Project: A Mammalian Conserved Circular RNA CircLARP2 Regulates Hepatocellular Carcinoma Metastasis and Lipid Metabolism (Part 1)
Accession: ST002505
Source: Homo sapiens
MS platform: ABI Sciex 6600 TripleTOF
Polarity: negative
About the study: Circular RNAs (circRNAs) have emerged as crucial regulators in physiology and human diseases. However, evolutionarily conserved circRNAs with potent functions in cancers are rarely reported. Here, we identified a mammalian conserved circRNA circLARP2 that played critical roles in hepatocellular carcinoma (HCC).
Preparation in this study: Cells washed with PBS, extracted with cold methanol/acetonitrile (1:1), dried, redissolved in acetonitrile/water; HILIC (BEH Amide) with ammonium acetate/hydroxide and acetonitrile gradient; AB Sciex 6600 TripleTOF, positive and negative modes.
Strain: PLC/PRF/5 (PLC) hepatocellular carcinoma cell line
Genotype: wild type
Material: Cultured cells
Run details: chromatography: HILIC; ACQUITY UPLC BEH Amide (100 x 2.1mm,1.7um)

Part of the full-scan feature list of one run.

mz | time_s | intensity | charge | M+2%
463.013 | 318 | 1.9e3 | - | -
1090.970 | 318 | 1.8e3 | - | -
732.010 | 318 | 1.7e3 | - | -
545.008 | 318 | 1.7e3 | - | -
713.800 | 318 | 1.6e3 | - | -
947.031 | 318 | 1.3e3 | - | -
855.004 | 318 | 2.1e3 | - | -
632.044 | 318 | 1.4e3 | - | -
1003.580 | 318 | 1.2e3 | - | -
958.025 | 318 | 1.2e3 | - | -
1040.971 | 318 | 1.2e3 | - | -
467.569 | 319 | 5.3e3 | - | -
1137.014 | 319 | 4.4e3 | - | -
879.539 | 319 | 2.5e3 | - | -
1128.044 | 319 | 2.0e3 | - | -
709.011 | 319 | 1.4e3 | - | -
713.780 | 319 | 1.3e3 | - | -
1122.982 | 319 | 1.1e3 | 1 | -
815.007 | 319 | 1.1e3 | - | -
986.009 | 320 | 9.9e3 | - | -
823.012 | 320 | 3.2e3 | - | -
637.034 | 320 | 1.6e3 | - | -
658.993 | 320 | 1.5e3 | - | -
1190.010 | 320 | 1.4e3 | - | -
1097.031 | 320 | 1.1e3 | - | -
944.503 | 320 | 1.1e3 | - | -
447.026 | 320 | 1.1e3 | - | -
906.035 | 320 | 1.1e3 | - | -
977.030 | 320 | 3.9e3 | - | -
920.534 | 320 | 3.8e3 | - | -
612.067 | 320 | 2.1e3 | - | -
896.021 | 320 | 1.5e3 | - | -
1096.515 | 320 | 1.3e3 | - | -
366.045 | 320 | 1.3e3 | - | -
855.998 | 320 | 1.1e3 | 1 | -
569.005 | 320 | 1.1e3 | - | -
360.055 | 320 | 1.1e3 | - | -
905.017 | 321 | 4.5e3 | - | -
932.526 | 321 | 1.8e3 | - | -
906.006 | 321 | 1.6e3 | - | -
